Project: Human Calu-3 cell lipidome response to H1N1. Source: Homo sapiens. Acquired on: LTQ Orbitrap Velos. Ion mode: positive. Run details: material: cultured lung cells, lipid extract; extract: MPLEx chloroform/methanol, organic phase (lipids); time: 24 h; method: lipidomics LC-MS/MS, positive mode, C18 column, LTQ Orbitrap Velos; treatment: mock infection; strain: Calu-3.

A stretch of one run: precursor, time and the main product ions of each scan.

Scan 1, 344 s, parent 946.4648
<peaks>
  <ion mz="928.5583" i="100"/>
  <ion mz="783.4442" i="71"/>
  <ion mz="721.4211" i="39"/>
  <ion mz="765.4950" i="14"/>
  <ion mz="884.5941" i="11"/>
  <ion mz="739.5260" i="9"/>
  <ion mz="929.5732" i="8"/>
  <ion mz="868.5454" i="7"/>
  <ion mz="784.4865" i="4"/>
  <ion mz="850.5443" i="4"/>
  <ion mz="767.4707" i="4"/>
  <ion mz="866.4967" i="4"/>
  <ion mz="705.4802" i="4"/>
  <ion mz="722.4136" i="4"/>
  <ion mz="910.5746" i="3"/>
</peaks>

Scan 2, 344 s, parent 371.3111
<peaks>
  <ion mz="111.0425" i="100"/>
  <ion mz="129.0528" i="76"/>
  <ion mz="101.0585" i="53"/>
  <ion mz="195.0330" i="47"/>
  <ion mz="268.2598" i="36"/>
  <ion mz="138.9907" i="16"/>
  <ion mz="116.9660" i="13"/>
  <ion mz="361.9575" i="11"/>
  <ion mz="285.0060" i="10"/>
  <ion mz="147.0636" i="9"/>
  <ion mz="244.9568" i="6"/>
  <ion mz="120.9803" i="6"/>
  <ion mz="339.8385" i="4"/>
  <ion mz="106.8818" i="4"/>
  <ion mz="261.1412" i="4"/>
  <ion mz="300.7015" i="3"/>
  <ion mz="124.0304" i="3"/>
  <ion mz="127.8251" i="3"/>
  <ion mz="282.7033" i="3"/>
  <ion mz="328.7934" i="3"/>
  <ion mz="252.7181" i="3"/>
  <ion mz="97.8854" i="3"/>
</peaks>

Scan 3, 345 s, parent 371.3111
<peaks>
  <ion mz="259.1451" i="100"/>
  <ion mz="241.1009" i="30"/>
  <ion mz="129.0518" i="25"/>
  <ion mz="147.0875" i="24"/>
  <ion mz="355.0807" i="13"/>
  <ion mz="268.3038" i="8"/>
  <ion mz="313.2880" i="8"/>
  <ion mz="354.1551" i="6"/>
  <ion mz="353.1675" i="6"/>
  <ion mz="311.0596" i="3"/>
  <ion mz="329.1122" i="3"/>
  <ion mz="111.0674" i="2"/>
  <ion mz="327.3332" i="2"/>
</peaks>

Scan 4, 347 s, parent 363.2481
<peaks>
  <ion mz="247.1339" i="100"/>
  <ion mz="265.1773" i="29"/>
  <ion mz="345.1975" i="19"/>
  <ion mz="149.0370" i="15"/>
  <ion mz="346.2500" i="13"/>
  <ion mz="319.2628" i="3"/>
  <ion mz="317.3153" i="3"/>
  <ion mz="307.0552" i="3"/>
  <ion mz="355.0345" i="3"/>
  <ion mz="321.1397" i="3"/>
  <ion mz="327.7078" i="3"/>
  <ion mz="305.1978" i="3"/>
  <ion mz="279.1193" i="3"/>
  <ion mz="303.0632" i="2"/>
  <ion mz="331.2863" i="2"/>
  <ion mz="304.1454" i="2"/>
</peaks>

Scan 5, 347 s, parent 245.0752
<peaks>
  <ion mz="245.0753" i="100"/>
  <ion mz="217.0380" i="29"/>
  <ion mz="128.9516" i="9"/>
  <ion mz="201.0429" i="5"/>
  <ion mz="217.0826" i="4"/>
  <ion mz="219.0534" i="4"/>
  <ion mz="227.1394" i="4"/>
  <ion mz="111.0419" i="4"/>
  <ion mz="185.0576" i="4"/>
  <ion mz="227.1028" i="3"/>
  <ion mz="181.0980" i="2"/>
  <ion mz="199.1096" i="2"/>
  <ion mz="227.1760" i="2"/>
  <ion mz="137.0945" i="2"/>
  <ion mz="146.0251" i="2"/>
  <ion mz="196.0070" i="2"/>
  <ion mz="121.0614" i="2"/>
  <ion mz="105.0321" i="2"/>
  <ion mz="217.1187" i="2"/>
  <ion mz="106.8765" i="2"/>
  <ion mz="199.0306" i="1"/>
  <ion mz="224.8901" i="1"/>
  <ion mz="199.0763" i="1"/>
  <ion mz="128.9691" i="1"/>
  <ion mz="203.8601" i="1"/>
  <ion mz="117.0396" i="1"/>
</peaks>

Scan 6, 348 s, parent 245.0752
<peaks>
  <ion mz="227.2377" i="100"/>
  <ion mz="217.1100" i="49"/>
  <ion mz="213.1637" i="29"/>
  <ion mz="228.2093" i="24"/>
  <ion mz="187.1249" i="20"/>
  <ion mz="132.9601" i="14"/>
  <ion mz="157.0766" i="12"/>
  <ion mz="170.9725" i="11"/>
  <ion mz="175.1994" i="11"/>
  <ion mz="181.0662" i="11"/>
  <ion mz="197.0068" i="10"/>
  <ion mz="172.9534" i="9"/>
  <ion mz="201.1392" i="8"/>
  <ion mz="189.0332" i="7"/>
  <ion mz="204.0124" i="7"/>
  <ion mz="184.0079" i="7"/>
  <ion mz="185.0176" i="7"/>
  <ion mz="109.0416" i="6"/>
  <ion mz="161.0332" i="6"/>
  <ion mz="177.0748" i="5"/>
  <ion mz="226.1190" i="5"/>
  <ion mz="214.1616" i="5"/>
  <ion mz="199.0295" i="5"/>
  <ion mz="135.1752" i="4"/>
  <ion mz="153.0651" i="4"/>
  <ion mz="145.1826" i="4"/>
  <ion mz="134.0549" i="4"/>
  <ion mz="228.8904" i="4"/>
</peaks>

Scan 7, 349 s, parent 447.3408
<peaks>
  <ion mz="289.1581" i="100"/>
  <ion mz="429.2090" i="58"/>
  <ion mz="307.1085" i="56"/>
  <ion mz="430.2122" i="47"/>
  <ion mz="431.1176" i="41"/>
  <ion mz="141.0890" i="37"/>
  <ion mz="387.0429" i="32"/>
  <ion mz="389.1488" i="31"/>
  <ion mz="371.1181" i="19"/>
  <ion mz="438.8041" i="18"/>
  <ion mz="255.0349" i="13"/>
  <ion mz="415.1783" i="13"/>
  <ion mz="273.0244" i="12"/>
  <ion mz="436.0802" i="10"/>
  <ion mz="403.8675" i="10"/>
  <ion mz="403.1518" i="8"/>
  <ion mz="271.1857" i="8"/>
  <ion mz="99.0905" i="8"/>
  <ion mz="167.0198" i="7"/>
  <ion mz="148.9310" i="7"/>
  <ion mz="393.2731" i="6"/>
  <ion mz="374.1101" i="6"/>
  <ion mz="339.3199" i="6"/>
  <ion mz="343.1087" i="6"/>
  <ion mz="287.2590" i="5"/>
  <ion mz="264.7439" i="5"/>
  <ion mz="431.8617" i="5"/>
  <ion mz="379.1430" i="5"/>
</peaks>

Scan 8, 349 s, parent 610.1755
<peaks>
  <ion mz="355.0648" i="100"/>
  <ion mz="285.0057" i="33"/>
  <ion mz="221.0809" i="32"/>
  <ion mz="299.0574" i="22"/>
  <ion mz="149.0426" i="19"/>
  <ion mz="281.0473" i="15"/>
  <ion mz="239.0915" i="13"/>
  <ion mz="400.9792" i="13"/>
  <ion mz="415.0304" i="9"/>
  <ion mz="418.9891" i="7"/>
  <ion mz="344.9726" i="6"/>
  <ion mz="266.9957" i="5"/>
  <ion mz="167.0531" i="4"/>
  <ion mz="225.0393" i="2"/>
</peaks>

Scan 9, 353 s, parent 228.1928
<peaks>
  <ion mz="211.1465" i="100"/>
  <ion mz="193.1436" i="76"/>
  <ion mz="175.1465" i="30"/>
  <ion mz="210.1577" i="18"/>
  <ion mz="129.0360" i="3"/>
  <ion mz="133.0856" i="2"/>
  <ion mz="151.1861" i="2"/>
  <ion mz="128.1337" i="2"/>
</peaks>

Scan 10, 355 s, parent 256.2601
<peaks>
  <ion mz="238.1898" i="100"/>
  <ion mz="239.0555" i="87"/>
  <ion mz="214.9431" i="19"/>
  <ion mz="220.2592" i="18"/>
  <ion mz="215.8890" i="14"/>
  <ion mz="196.2146" i="11"/>
  <ion mz="200.0164" i="9"/>
  <ion mz="168.9999" i="8"/>
  <ion mz="210.1303" i="7"/>
  <ion mz="195.1654" i="7"/>
  <ion mz="175.1050" i="6"/>
  <ion mz="197.0591" i="6"/>
  <ion mz="174.1300" i="6"/>
  <ion mz="228.1607" i="6"/>
  <ion mz="225.1019" i="5"/>
  <ion mz="224.1644" i="5"/>
  <ion mz="192.9963" i="4"/>
  <ion mz="223.2057" i="4"/>
  <ion mz="199.1560" i="4"/>
  <ion mz="166.1771" i="4"/>
  <ion mz="213.1179" i="4"/>
  <ion mz="222.1974" i="3"/>
  <ion mz="214.0933" i="3"/>
  <ion mz="156.1554" i="3"/>
  <ion mz="168.1883" i="3"/>
  <ion mz="178.1872" i="3"/>
  <ion mz="181.1808" i="3"/>
  <ion mz="226.1614" i="2"/>
</peaks>

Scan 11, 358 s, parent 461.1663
<peaks>
  <ion mz="113.0582" i="100"/>
  <ion mz="291.0739" i="75"/>
  <ion mz="245.0688" i="62"/>
  <ion mz="331.1043" i="17"/>
  <ion mz="461.1634" i="13"/>
  <ion mz="273.0634" i="12"/>
  <ion mz="129.0528" i="10"/>
  <ion mz="201.0432" i="4"/>
  <ion mz="345.0833" i="3"/>
  <ion mz="389.1495" i="3"/>
  <ion mz="219.0530" i="3"/>
</peaks>

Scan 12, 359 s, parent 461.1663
<peaks>
  <ion mz="112.9488" i="100"/>
  <ion mz="443.2339" i="65"/>
  <ion mz="291.0925" i="63"/>
  <ion mz="389.1217" i="51"/>
  <ion mz="331.0889" i="44"/>
  <ion mz="273.0518" i="38"/>
  <ion mz="444.2741" i="18"/>
  <ion mz="245.0534" i="18"/>
  <ion mz="403.2095" i="12"/>
  <ion mz="417.1780" i="11"/>
  <ion mz="400.9305" i="10"/>
  <ion mz="384.9897" i="10"/>
  <ion mz="345.2238" i="8"/>
  <ion mz="425.2718" i="8"/>
  <ion mz="416.1455" i="6"/>
  <ion mz="399.3745" i="6"/>
  <ion mz="347.2398" i="6"/>
  <ion mz="311.2137" i="6"/>
  <ion mz="341.2207" i="6"/>
  <ion mz="307.0392" i="5"/>
  <ion mz="411.2930" i="5"/>
  <ion mz="293.2870" i="5"/>
  <ion mz="284.0061" i="5"/>
  <ion mz="338.3106" i="5"/>
  <ion mz="186.9131" i="4"/>
  <ion mz="428.8355" i="4"/>
  <ion mz="452.8423" i="4"/>
  <ion mz="275.1387" i="4"/>
</peaks>

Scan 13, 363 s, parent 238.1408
<peaks>
  <ion mz="220.0936" i="100"/>
  <ion mz="221.1136" i="51"/>
  <ion mz="196.0096" i="49"/>
  <ion mz="195.0423" i="42"/>
  <ion mz="124.1493" i="30"/>
  <ion mz="197.0100" i="22"/>
  <ion mz="168.1040" i="18"/>
  <ion mz="211.1907" i="15"/>
  <ion mz="179.0337" i="9"/>
  <ion mz="167.1092" i="8"/>
  <ion mz="197.8663" i="7"/>
  <ion mz="192.1915" i="6"/>
  <ion mz="129.1131" i="4"/>
  <ion mz="193.1379" i="3"/>
  <ion mz="153.1358" i="3"/>
  <ion mz="158.1842" i="3"/>
  <ion mz="156.1727" i="3"/>
  <ion mz="102.1380" i="3"/>
</peaks>

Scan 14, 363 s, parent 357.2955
<peaks>
  <ion mz="316.8536" i="100"/>
  <ion mz="115.0374" i="45"/>
  <ion mz="267.9639" i="29"/>
  <ion mz="326.8489" i="22"/>
  <ion mz="244.0568" i="19"/>
  <ion mz="227.9219" i="12"/>
  <ion mz="243.0536" i="12"/>
  <ion mz="317.8566" i="6"/>
  <ion mz="287.0031" i="6"/>
  <ion mz="357.2941" i="5"/>
  <ion mz="209.9118" i="4"/>
  <ion mz="105.0319" i="4"/>
  <ion mz="293.1255" i="3"/>
  <ion mz="312.0932" i="3"/>
  <ion mz="218.2337" i="3"/>
  <ion mz="348.7940" i="2"/>
</peaks>

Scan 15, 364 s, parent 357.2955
<peaks>
  <ion mz="245.1145" i="100"/>
  <ion mz="114.9981" i="32"/>
  <ion mz="227.1269" i="21"/>
  <ion mz="132.9850" i="18"/>
  <ion mz="339.2225" i="14"/>
  <ion mz="244.0916" i="8"/>
  <ion mz="340.2804" i="8"/>
  <ion mz="113.0555" i="8"/>
  <ion mz="341.0891" i="8"/>
  <ion mz="296.9149" i="6"/>
  <ion mz="348.7359" i="6"/>
  <ion mz="321.2737" i="3"/>
  <ion mz="243.0443" i="3"/>
</peaks>

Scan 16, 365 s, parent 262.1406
<peaks>
  <ion mz="124.0740" i="100"/>
  <ion mz="234.0722" i="23"/>
  <ion mz="262.1393" i="19"/>
  <ion mz="121.0632" i="13"/>
  <ion mz="216.1350" i="8"/>
  <ion mz="168.0995" i="6"/>
  <ion mz="91.0531" i="5"/>
  <ion mz="157.0988" i="5"/>
  <ion mz="220.9718" i="4"/>
  <ion mz="204.0422" i="4"/>
  <ion mz="117.0683" i="3"/>
  <ion mz="142.0837" i="3"/>
  <ion mz="93.0688" i="3"/>
  <ion mz="235.0782" i="3"/>
  <ion mz="219.0873" i="2"/>
</peaks>

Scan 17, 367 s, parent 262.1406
<peaks>
  <ion mz="123.9946" i="100"/>
  <ion mz="216.1747" i="57"/>
  <ion mz="245.1107" i="49"/>
  <ion mz="244.1871" i="41"/>
  <ion mz="219.9190" i="14"/>
  <ion mz="227.0624" i="12"/>
  <ion mz="157.0398" i="9"/>
  <ion mz="217.9334" i="8"/>
  <ion mz="173.0110" i="8"/>
  <ion mz="105.0498" i="7"/>
  <ion mz="201.9778" i="6"/>
  <ion mz="150.1933" i="6"/>
  <ion mz="221.0675" i="6"/>
  <ion mz="107.9889" i="5"/>
  <ion mz="123.0280" i="5"/>
  <ion mz="219.2686" i="5"/>
  <ion mz="206.1099" i="5"/>
  <ion mz="174.0737" i="5"/>
  <ion mz="136.0603" i="4"/>
  <ion mz="163.0185" i="4"/>
  <ion mz="233.2384" i="3"/>
  <ion mz="192.0851" i="3"/>
  <ion mz="234.1267" i="3"/>
  <ion mz="162.0515" i="3"/>
  <ion mz="176.9409" i="3"/>
  <ion mz="209.1047" i="3"/>
  <ion mz="202.9308" i="3"/>
  <ion mz="185.1472" i="2"/>
</peaks>

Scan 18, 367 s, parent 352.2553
<peaks>
  <ion mz="282.1772" i="100"/>
  <ion mz="200.0999" i="69"/>
  <ion mz="352.2592" i="16"/>
  <ion mz="250.1510" i="6"/>
  <ion mz="195.1463" i="5"/>
  <ion mz="270.1769" i="5"/>
  <ion mz="168.0742" i="4"/>
  <ion mz="206.1623" i="4"/>
  <ion mz="116.0690" i="3"/>
  <ion mz="230.1107" i="3"/>
  <ion mz="171.0737" i="3"/>
  <ion mz="188.1001" i="3"/>
  <ion mz="212.1002" i="2"/>
</peaks>

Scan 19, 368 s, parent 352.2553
<peaks>
  <ion mz="282.1103" i="100"/>
  <ion mz="270.1817" i="17"/>
  <ion mz="200.0349" i="10"/>
  <ion mz="334.1847" i="9"/>
  <ion mz="335.1938" i="6"/>
  <ion mz="292.2730" i="2"/>
</peaks>

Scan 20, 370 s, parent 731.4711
<peaks>
  <ion mz="270.1772" i="100"/>
  <ion mz="383.2590" i="47"/>
  <ion mz="171.1097" i="19"/>
  <ion mz="454.2968" i="13"/>
  <ion mz="341.2150" i="13"/>
  <ion mz="213.1564" i="12"/>
  <ion mz="426.3014" i="12"/>
  <ion mz="409.2760" i="11"/>
  <ion mz="284.1921" i="10"/>
  <ion mz="355.2334" i="9"/>
  <ion mz="355.2631" i="9"/>
  <ion mz="496.3475" i="9"/>
  <ion mz="488.2771" i="9"/>
  <ion mz="227.1711" i="9"/>
  <ion mz="225.1561" i="8"/>
  <ion mz="143.1157" i="8"/>
  <ion mz="338.2392" i="8"/>
  <ion mz="460.2939" i="8"/>
  <ion mz="393.2744" i="7"/>
  <ion mz="185.1612" i="7"/>
  <ion mz="417.2409" i="6"/>
  <ion mz="185.1262" i="6"/>
  <ion mz="130.8940" i="6"/>
  <ion mz="578.9297" i="5"/>
  <ion mz="486.7477" i="5"/>
  <ion mz="381.0953" i="5"/>
  <ion mz="547.5100" i="5"/>
  <ion mz="328.2989" i="5"/>
</peaks>

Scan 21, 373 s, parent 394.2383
<peaks>
  <ion mz="377.2152" i="100"/>
  <ion mz="376.2124" i="16"/>
  <ion mz="359.1801" i="10"/>
  <ion mz="349.3024" i="4"/>
  <ion mz="334.1202" i="3"/>
  <ion mz="338.1589" i="3"/>
  <ion mz="337.0383" i="3"/>
  <ion mz="309.0578" i="2"/>
  <ion mz="377.9068" i="2"/>
  <ion mz="336.2573" i="2"/>
</peaks>

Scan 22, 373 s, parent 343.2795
<peaks>
  <ion mz="240.2287" i="100"/>
  <ion mz="301.1797" i="50"/>
  <ion mz="320.8497" i="32"/>
  <ion mz="138.9907" i="25"/>
  <ion mz="284.0520" i="18"/>
  <ion mz="105.0318" i="16"/>
  <ion mz="143.0079" i="14"/>
  <ion mz="243.0955" i="11"/>
  <ion mz="313.0654" i="10"/>
  <ion mz="328.0927" i="9"/>
  <ion mz="120.9807" i="8"/>
  <ion mz="258.0481" i="8"/>
  <ion mz="95.0098" i="7"/>
  <ion mz="136.9167" i="7"/>
  <ion mz="266.7729" i="6"/>
</peaks>

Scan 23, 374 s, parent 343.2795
<peaks>
  <ion mz="240.2056" i="100"/>
  <ion mz="325.2482" i="72"/>
  <ion mz="231.1216" i="68"/>
  <ion mz="243.1504" i="50"/>
  <ion mz="301.2156" i="30"/>
  <ion mz="119.0421" i="23"/>
  <ion mz="326.1812" i="19"/>
  <ion mz="299.2724" i="17"/>
  <ion mz="285.1866" i="15"/>
  <ion mz="257.8365" i="14"/>
  <ion mz="282.9032" i="12"/>
  <ion mz="225.1279" i="12"/>
  <ion mz="283.9655" i="10"/>
  <ion mz="228.1301" i="10"/>
  <ion mz="255.1581" i="10"/>
  <ion mz="308.1485" i="10"/>
  <ion mz="311.1232" i="8"/>
  <ion mz="271.3107" i="8"/>
  <ion mz="280.1828" i="8"/>
  <ion mz="101.0672" i="8"/>
  <ion mz="269.1597" i="7"/>
  <ion mz="286.9698" i="7"/>
  <ion mz="213.0668" i="7"/>
  <ion mz="307.0622" i="7"/>
  <ion mz="167.0711" i="7"/>
  <ion mz="187.1012" i="6"/>
  <ion mz="253.0550" i="6"/>
  <ion mz="199.0721" i="5"/>
</peaks>

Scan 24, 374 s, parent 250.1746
<peaks>
  <ion mz="250.1742" i="100"/>
  <ion mz="241.9839" i="17"/>
  <ion mz="227.9219" i="9"/>
  <ion mz="153.0676" i="6"/>
  <ion mz="233.0330" i="5"/>
  <ion mz="223.9736" i="4"/>
  <ion mz="232.0719" i="2"/>
  <ion mz="164.9187" i="2"/>
  <ion mz="237.9174" i="2"/>
  <ion mz="95.0482" i="2"/>
  <ion mz="204.1347" i="1"/>
  <ion mz="175.0120" i="1"/>
  <ion mz="232.1640" i="1"/>
  <ion mz="192.0239" i="1"/>
  <ion mz="135.0783" i="1"/>
  <ion mz="138.9906" i="1"/>
  <ion mz="232.1304" i="1"/>
  <ion mz="227.0206" i="1"/>
  <ion mz="147.0533" i="1"/>
  <ion mz="98.0948" i="1"/>
  <ion mz="152.1051" i="1"/>
  <ion mz="222.0772" i="1"/>
  <ion mz="152.0585" i="1"/>
  <ion mz="137.9063" i="1"/>
  <ion mz="161.0945" i="1"/>
  <ion mz="160.9513" i="1"/>
  <ion mz="116.1056" i="1"/>
  <ion mz="115.9842" i="1"/>
</peaks>

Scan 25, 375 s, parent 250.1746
<peaks>
  <ion mz="232.2137" i="100"/>
  <ion mz="233.1000" i="52"/>
  <ion mz="176.1321" i="25"/>
  <ion mz="215.1177" i="21"/>
  <ion mz="204.2255" i="18"/>
  <ion mz="223.1095" i="17"/>
  <ion mz="191.0990" i="14"/>
  <ion mz="178.0648" i="14"/>
  <ion mz="205.0741" i="13"/>
  <ion mz="209.0015" i="13"/>
  <ion mz="190.1317" i="12"/>
  <ion mz="218.1266" i="11"/>
  <ion mz="175.2275" i="10"/>
  <ion mz="233.9652" i="10"/>
  <ion mz="159.0591" i="9"/>
  <ion mz="172.2192" i="9"/>
  <ion mz="107.0948" i="8"/>
  <ion mz="147.0217" i="6"/>
  <ion mz="149.9227" i="6"/>
  <ion mz="192.0941" i="5"/>
  <ion mz="104.9691" i="4"/>
  <ion mz="162.9485" i="4"/>
  <ion mz="207.1571" i="4"/>
  <ion mz="220.1666" i="4"/>
  <ion mz="134.8899" i="4"/>
  <ion mz="177.1498" i="3"/>
  <ion mz="121.1265" i="3"/>
  <ion mz="174.1905" i="3"/>
</peaks>

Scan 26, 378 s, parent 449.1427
<peaks>
  <ion mz="393.0806" i="100"/>
  <ion mz="337.0186" i="53"/>
  <ion mz="449.1411" i="24"/>
  <ion mz="260.9884" i="19"/>
  <ion mz="409.7822" i="6"/>
  <ion mz="147.1150" i="4"/>
  <ion mz="109.0746" i="4"/>
  <ion mz="318.8498" i="3"/>
  <ion mz="358.8946" i="3"/>
  <ion mz="113.0581" i="2"/>
</peaks>

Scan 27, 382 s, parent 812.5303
<peaks>
  <ion mz="627.5341" i="100"/>
  <ion mz="605.6132" i="98"/>
  <ion mz="207.9716" i="88"/>
  <ion mz="714.6218" i="63"/>
  <ion mz="725.6309" i="53"/>
  <ion mz="794.6176" i="17"/>
  <ion mz="800.1224" i="9"/>
  <ion mz="727.0632" i="8"/>
  <ion mz="454.1716" i="8"/>
  <ion mz="645.5935" i="7"/>
  <ion mz="751.9766" i="6"/>
  <ion mz="786.5488" i="5"/>
  <ion mz="403.1447" i="5"/>
  <ion mz="769.0854" i="5"/>
  <ion mz="768.2015" i="5"/>
  <ion mz="740.0898" i="5"/>
  <ion mz="528.2887" i="5"/>
  <ion mz="625.5387" i="5"/>
  <ion mz="750.2059" i="4"/>
  <ion mz="755.1421" i="4"/>
  <ion mz="606.7900" i="4"/>
  <ion mz="496.0354" i="4"/>
  <ion mz="584.2865" i="3"/>
  <ion mz="753.1069" i="3"/>
  <ion mz="754.0532" i="3"/>
  <ion mz="638.1634" i="3"/>
  <ion mz="795.5710" i="3"/>
  <ion mz="653.2030" i="3"/>
</peaks>

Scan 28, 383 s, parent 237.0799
<peaks>
  <ion mz="116.9664" i="100"/>
  <ion mz="195.0331" i="34"/>
  <ion mz="191.0827" i="15"/>
  <ion mz="134.9767" i="9"/>
  <ion mz="209.0929" i="7"/>
  <ion mz="219.0773" i="7"/>
  <ion mz="105.0321" i="6"/>
  <ion mz="131.0473" i="4"/>
  <ion mz="115.0527" i="3"/>
  <ion mz="159.0418" i="3"/>
  <ion mz="193.0981" i="2"/>
</peaks>

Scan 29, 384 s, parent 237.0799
<peaks>
  <ion mz="194.9545" i="100"/>
  <ion mz="219.1148" i="34"/>
  <ion mz="193.1111" i="10"/>
  <ion mz="191.1347" i="7"/>
  <ion mz="177.0506" i="6"/>
  <ion mz="208.9480" i="5"/>
  <ion mz="135.0276" i="3"/>
  <ion mz="163.0842" i="2"/>
  <ion mz="179.1161" i="2"/>
</peaks>

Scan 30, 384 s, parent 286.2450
<peaks>
  <ion mz="177.0648" i="100"/>
  <ion mz="224.9623" i="3"/>
  <ion mz="160.9740" i="3"/>
  <ion mz="97.0036" i="2"/>
  <ion mz="124.9981" i="2"/>
  <ion mz="222.9652" i="2"/>
</peaks>
